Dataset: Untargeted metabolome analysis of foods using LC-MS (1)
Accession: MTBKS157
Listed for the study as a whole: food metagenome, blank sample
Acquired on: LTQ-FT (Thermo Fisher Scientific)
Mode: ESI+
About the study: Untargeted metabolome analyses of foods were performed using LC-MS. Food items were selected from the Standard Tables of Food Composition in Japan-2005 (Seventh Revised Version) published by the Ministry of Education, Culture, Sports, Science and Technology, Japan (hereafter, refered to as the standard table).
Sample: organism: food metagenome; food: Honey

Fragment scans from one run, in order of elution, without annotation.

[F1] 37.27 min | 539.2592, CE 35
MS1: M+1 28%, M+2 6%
mz <- c(217.060, 521.469, 479.372, 520.836, 377.421, 522.457, 493.434, 502.613, 349.253, 412.089, 431.439, 226.109, 459.342, 474.708, 327.181, 305.253)
intensity <- c(999, 431, 193, 125, 99, 68, 67, 65, 59, 56, 54, 48, 46, 44, 43, 42)

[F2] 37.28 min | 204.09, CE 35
mz <- c(168.002, 113.945, 186.001, 138.026, 125.957, 156.025, 95.943, 143.993, 150.015)
intensity <- c(999, 576, 327, 258, 247, 200, 176, 73, 64)

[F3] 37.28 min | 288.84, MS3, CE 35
mz <- c(270.834, 261.068, 243.072, 253.061, 224.861, 96.986, 240.973, 228.216, 181.118, 207.134)
intensity <- c(999, 607, 420, 313, 294, 285, 282, 186, 175, 151)

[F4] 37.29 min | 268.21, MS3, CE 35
mz <- c(212.118, 252.177)
intensity <- c(999, 62)

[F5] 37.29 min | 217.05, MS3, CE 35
mz <- c(144.092, 173.091, 170.954, 200.084)
intensity <- c(999, 125, 121, 59)

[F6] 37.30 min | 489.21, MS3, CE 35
mz <- c(327.060, 183.003, 309.216, 164.994, 344.891, 423.133, 471.124, 475.337, 291.184, 315.039, 345.686, 201.218, 211.158, 452.884, 435.044, 308.522)
intensity <- c(999, 370, 288, 266, 233, 226, 168, 148, 135, 113, 105, 100, 79, 69, 65, 57)

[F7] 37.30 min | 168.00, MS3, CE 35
mz <- c(109.853, 126.028, 149.990, 137.954, 140.178)
intensity <- c(999, 589, 496, 113, 46)

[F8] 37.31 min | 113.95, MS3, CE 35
mz <- c(95.947)
intensity <- c(999)

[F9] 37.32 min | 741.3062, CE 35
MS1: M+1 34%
mz <- c(489.191, 217.083, 722.800, 345.159, 327.205, 723.425, 471.019, 726.316, 507.074, 453.292, 578.992, 290.957, 309.225, 561.200, 719.340, 621.233, 663.187)
intensity <- c(999, 885, 260, 260, 218, 203, 202, 145, 120, 117, 108, 103, 57, 56, 46, 43, 42)

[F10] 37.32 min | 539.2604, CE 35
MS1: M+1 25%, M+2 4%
mz <- c(217.059, 520.958, 521.618, 424.172, 449.154, 323.282, 491.399, 368.863, 351.357, 347.010)
intensity <- c(999, 138, 123, 90, 84, 65, 49, 46, 43, 42)

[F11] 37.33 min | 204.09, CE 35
mz <- c(167.987, 113.998, 186.027, 137.963, 125.957, 155.933, 95.970, 143.942, 149.921)
intensity <- c(999, 711, 414, 305, 248, 216, 167, 122, 77)

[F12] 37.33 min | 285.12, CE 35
mz <- c(267.122, 207.074)
intensity <- c(999, 204)

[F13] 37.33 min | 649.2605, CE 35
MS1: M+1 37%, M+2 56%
mz <- c(633.908, 633.275, 309.217, 632.148, 489.005, 452.999, 291.275, 499.313, 601.136, 615.095, 216.954, 534.435, 470.958, 345.049, 541.534, 623.100, 500.214, 398.122)
intensity <- c(999, 854, 379, 341, 276, 262, 207, 179, 171, 164, 155, 154, 144, 138, 132, 101, 95, 93)

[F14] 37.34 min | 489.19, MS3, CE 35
mz <- c(327.240, 291.146, 345.071, 471.355, 309.265, 422.481, 183.023, 206.627, 245.019, 200.782, 399.378)
intensity <- c(999, 817, 701, 507, 306, 261, 167, 165, 112, 89, 68)

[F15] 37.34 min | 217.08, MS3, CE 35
mz <- c(144.044, 173.166, 170.982, 129.718, 132.255)
intensity <- c(999, 331, 195, 108, 90)

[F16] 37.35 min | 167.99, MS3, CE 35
mz <- c(109.865, 126.013, 150.007, 137.951, 126.978, 122.108)
intensity <- c(999, 729, 614, 244, 73, 57)

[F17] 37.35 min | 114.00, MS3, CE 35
mz <- c(95.865)
intensity <- c(999)

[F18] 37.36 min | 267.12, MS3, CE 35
mz <- c(208.099, 207.101, 249.168, 221.151, 182.101, 239.105, 237.183, 209.163, 195.109)
intensity <- c(999, 433, 270, 249, 157, 128, 71, 58, 42)

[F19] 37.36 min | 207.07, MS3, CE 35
mz <- c(195.356)
intensity <- c(999)

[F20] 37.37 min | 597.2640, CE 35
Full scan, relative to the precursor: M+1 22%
mz <- c(217.052, 578.937)
intensity <- c(999, 90)

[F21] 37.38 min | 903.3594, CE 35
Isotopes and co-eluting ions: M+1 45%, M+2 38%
mz <- c(489.116, 651.180, 883.364, 885.245, 471.332, 453.303, 309.242, 741.152, 882.522, 435.132, 597.303, 632.940, 669.165, 517.375, 506.957, 633.774, 849.521, 823.894)
intensity <- c(999, 601, 546, 480, 415, 340, 338, 330, 245, 223, 187, 187, 185, 172, 169, 160, 142, 135)

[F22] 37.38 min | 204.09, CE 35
mz <- c(168.016, 113.920, 186.032, 125.894, 138.073, 155.974, 144.023, 95.999, 149.892)
intensity <- c(999, 579, 330, 205, 190, 159, 108, 107, 77)

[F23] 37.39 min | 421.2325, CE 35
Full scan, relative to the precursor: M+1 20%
mz <- c(217.039, 403.167, 143.969)
intensity <- c(999, 114, 86)

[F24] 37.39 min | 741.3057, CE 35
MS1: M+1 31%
mz <- c(490.040, 489.055, 217.180, 724.555, 218.114, 723.754, 472.099, 309.212, 345.254, 716.334, 292.298, 453.182, 471.222, 706.364, 507.058, 328.078, 714.639, 346.365)
intensity <- c(999, 694, 686, 580, 488, 393, 369, 259, 228, 191, 165, 155, 148, 123, 122, 117, 113, 111)

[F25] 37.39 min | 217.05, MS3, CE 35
mz <- c(144.053, 171.115, 172.913, 199.984, 187.996)
intensity <- c(999, 289, 198, 62, 51)

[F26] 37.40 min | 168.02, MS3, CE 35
mz <- c(110.029, 150.082, 126.021, 138.043, 127.159, 122.033, 140.113)
intensity <- c(999, 657, 464, 380, 79, 62, 54)

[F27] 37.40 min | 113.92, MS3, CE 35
mz <- c(95.942)
intensity <- c(999)

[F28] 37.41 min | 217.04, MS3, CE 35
mz <- c(144.092, 173.053, 171.148, 188.118)
intensity <- c(999, 255, 204, 48)

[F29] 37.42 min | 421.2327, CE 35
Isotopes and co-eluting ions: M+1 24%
mz <- c(217.006, 403.281, 385.210)
intensity <- c(999, 106, 54)

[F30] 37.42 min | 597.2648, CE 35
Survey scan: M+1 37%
mz <- c(217.115, 484.969, 580.141)
intensity <- c(999, 72, 53)
